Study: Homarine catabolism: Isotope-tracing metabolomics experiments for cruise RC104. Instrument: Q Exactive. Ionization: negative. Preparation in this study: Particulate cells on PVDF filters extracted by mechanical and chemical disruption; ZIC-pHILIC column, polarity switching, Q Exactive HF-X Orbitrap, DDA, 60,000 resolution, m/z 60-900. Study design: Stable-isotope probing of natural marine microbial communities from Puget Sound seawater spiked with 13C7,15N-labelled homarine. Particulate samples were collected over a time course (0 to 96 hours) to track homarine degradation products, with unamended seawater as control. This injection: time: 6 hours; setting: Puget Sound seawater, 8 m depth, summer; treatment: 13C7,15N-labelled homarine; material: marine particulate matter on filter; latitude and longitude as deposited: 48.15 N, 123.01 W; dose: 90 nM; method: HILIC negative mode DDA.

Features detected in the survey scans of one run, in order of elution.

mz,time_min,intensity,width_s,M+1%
103.029,23.20,2.0e4,41,-
99.007,23.20,2.0e4,13,-
120.027,23.20,1.7e4,10,-
61.005,23.20,1.7e4,29,-
232.924,23.22,1.8e4,8,-
156.938,23.22,1.6e4,21,-
61.021,23.22,1.4e4,14,-
192.972,23.24,6.3e4,141,-
199.073,23.24,1.8e4,44,-
153.049,23.24,1.2e4,9,-
208.949,23.26,3.5e4,60,-
121.059,23.26,3.0e4,35,-
162.041,23.26,2.3e4,11,-
208.072,23.26,1.9e4,20,-
153.041,23.26,1.9e4,23,-
142.025,23.26,1.7e4,8,-
261.913,23.26,1.7e4,15,-
87.027,23.26,1.5e4,19,-
192.052,23.26,1.4e4,12,-
255.100,23.28,1.9e4,13,-
200.093,23.29,3.2e4,28,-
106.047,23.29,2.9e4,18,-
222.929,23.29,2.5e4,38,-
240.089,23.29,2.3e4,10,-
264.943,23.29,1.8e4,19,-
218.104,23.29,1.8e4,15,-
122.054,23.29,1.7e4,15,-
212.132,23.32,3.2e4,32,-
134.960,23.32,2.5e4,30,-
212.237,23.32,2.4e4,5,-
94.963,23.36,4.0e4,63,-
241.084,23.36,2.3e4,21,-
117.028,23.36,2.0e4,11,-
258.944,23.36,1.9e4,8,-
105.032,23.36,1.6e4,10,-
61.008,23.36,1.4e4,12,-
153.983,23.36,1.4e4,9,-
212.055,23.38,8.1e4,10,-
174.973,23.38,3.1e4,160,-
149.071,23.38,2.6e4,17,-
274.909,23.38,2.1e4,7,-
159.039,23.38,1.8e4,10,-
230.967,23.40,3.9e4,24,-
94.011,23.40,1.7e4,12,-
167.065,23.42,2.9e4,11,-
110.071,23.42,1.6e4,63,-
188.953,23.44,4.3e4,26,-
245.914,23.44,2.1e4,7,-
238.948,23.46,5.2e4,14,-
256.911,23.46,2.4e4,7,-
239.949,23.46,2.3e4,8,-
212.094,23.48,9.1e4,36,-
83.993,23.48,4.8e4,35,-
181.061,23.48,3.1e4,22,-
280.905,23.48,2.8e4,10,-
248.922,23.50,3.7e4,5,-
253.217,23.52,9.3e4,6,-
304.920,23.52,3.7e4,13,-
163.070,23.52,2.1e4,24,-
227.057,23.52,2.1e4,13,-
292.905,23.54,4.7e4,14,-
239.923,23.54,3.9e4,5,-
259.919,23.56,4.1e4,9,-
398.869,23.56,3.6e4,8,-
271.095,23.56,2.5e4,8,-
146.071,23.58,1.1e5,12,-
198.078,23.58,5.6e4,48,-
106.016,23.58,5.5e4,11,-
176.082,23.58,4.9e4,32,-
106.048,23.58,3.8e4,17,-
193.036,23.58,3.7e4,12,-
148.062,23.58,3.6e4,32,-
175.025,23.58,3.3e4,24,-
89.980,23.58,3.2e4,18,-
248.079,23.58,3.1e4,16,-
162.049,23.58,2.8e4,19,-
155.035,23.58,2.7e4,33,-
152.082,23.58,2.5e4,37,-
131.990,23.58,2.5e4,19,-
244.084,23.59,6.0e4,31,-
161.082,23.59,5.7e4,41,-
164.057,23.59,5.5e4,20,-
208.072,23.59,5.1e4,13,-
183.067,23.59,4.2e4,21,-
185.082,23.59,4.0e4,44,-
202.062,23.59,3.8e4,12,-
165.066,23.59,3.8e4,11,-
98.043,23.59,3.7e4,13,-
345.887,23.59,3.7e4,12,-
123.066,23.59,3.7e4,12,-
99.007,23.59,3.7e4,22,-
234.099,23.59,3.6e4,14,-
110.036,23.59,3.6e4,27,-
158.071,23.59,3.2e4,31,-
229.073,23.59,3.2e4,23,-
236.078,23.59,3.0e4,11,-
119.048,23.59,2.9e4,13,-
119.043,23.59,2.6e4,33,-
255.100,23.59,2.1e4,12,-
215.057,23.62,3.6e4,34,-
210.078,23.62,3.2e4,25,-
300.894,23.62,3.1e4,8,-
147.038,23.62,2.9e4,7,-
61.021,23.62,2.3e4,19,-
196.062,23.64,4.1e4,12,-
61.026,23.64,3.8e4,14,-
504.834,23.64,3.7e4,9,-
114.030,23.64,2.6e4,23,-
61.013,23.66,2.1e4,10,-
114.985,23.67,1.0e5,42,-
557.815,23.67,5.4e4,8,-
145.040,23.67,4.4e4,21,-
451.851,23.67,3.1e4,9,-
61.008,23.67,2.5e4,14,-
114.055,23.69,3.2e4,22,-
77.013,23.70,4.4e4,16,-
197.067,23.70,3.8e4,20,-
121.014,23.70,2.9e4,10,-
165.049,23.70,2.6e4,36,-
139.061,23.72,5.7e4,20,-
117.029,23.72,4.3e4,17,-
288.887,23.72,4.1e4,8,-
176.065,23.72,3.8e4,12,-
337.389,23.72,3.2e4,5,-
226.073,23.72,3.1e4,38,-
87.027,23.72,2.4e4,15,-
134.984,23.74,8.3e4,32,-
199.062,23.74,7.4e4,23,-
192.041,23.74,6.4e4,21,-
228.088,23.74,6.1e4,39,-
233.067,23.74,5.7e4,7,-
130.013,23.74,3.8e4,28,-
132.030,23.74,3.7e4,11,-
568.813,23.76,6.3e4,10,-
214.073,23.76,6.1e4,24,-
235.083,23.76,5.6e4,17,-
211.279,23.76,4.5e4,21,-
107.011,23.76,4.5e4,18,-
152.034,23.76,3.0e4,7,-
129.066,23.76,2.8e4,12,-
61.036,23.78,8.8e4,8,-
144.019,23.78,6.1e4,9,-
143.107,23.78,5.4e4,34,-
230.068,23.78,5.4e4,26,-
156.056,23.78,4.7e4,19,-
151.070,23.78,4.2e4,11,-
146.046,23.78,4.0e4,25,-
137.071,23.78,3.7e4,32,-
151.033,23.78,3.6e4,5,-
108.038,23.80,6.5e4,37,-
204.088,23.80,6.5e4,28,-
112.027,23.80,5.9e4,26,-
120.027,23.80,5.7e4,15,-
178.072,23.80,5.2e4,22,-
93.019,23.80,5.0e4,18,-
169.024,23.80,4.6e4,12,-
208.072,23.80,4.5e4,5,-
114.038,23.80,4.5e4,19,-
169.051,23.80,4.4e4,10,-
124.003,23.80,4.1e4,14,-
204.052,23.80,4.1e4,22,-
206.937,23.81,6.3e4,26,-
157.061,23.81,6.1e4,9,-
163.025,23.81,5.2e4,12,-
80.013,23.81,4.3e4,24,-
210.051,23.81,4.2e4,11,-
220.950,23.81,3.8e4,12,-
174.030,23.83,6.9e4,11,-
121.028,23.83,6.2e4,22,-
188.046,23.83,5.7e4,24,-
191.093,23.83,5.6e4,39,-
354.892,23.83,5.2e4,11,-
119.060,23.83,4.9e4,34,-
174.078,23.83,4.8e4,19,-
225.062,23.83,3.1e4,11,-
212.054,23.85,7.0e4,11,-
184.062,23.85,5.7e4,33,-
203.093,23.85,5.4e4,31,-
230.924,23.86,9.0e4,19,-
61.036,23.86,8.4e4,5,-
61.003,23.86,4.8e4,13,-
158.046,23.88,5.6e4,13,-
61.026,23.88,5.1e4,15,-
106.048,23.88,4.7e4,15,-
167.065,23.88,4.4e4,18,-
219.052,23.88,4.0e4,27,-
160.964,23.88,3.8e4,7,-
126.038,23.89,7.9e4,23,-
131.044,23.89,6.1e4,12,-
122.071,23.89,6.0e4,23,-
238.913,23.89,5.0e4,10,-
176.057,23.91,9.2e4,11,-
147.019,23.91,7.9e4,17,-
112.022,23.91,7.8e4,19,-
84.044,23.91,6.9e4,15,-
66.017,23.93,9.8e4,18,-
106.016,23.93,8.3e4,15,-
126.066,23.93,5.3e4,7,-
157.024,23.93,4.6e4,14,-
169.061,23.95,7.8e4,20,-
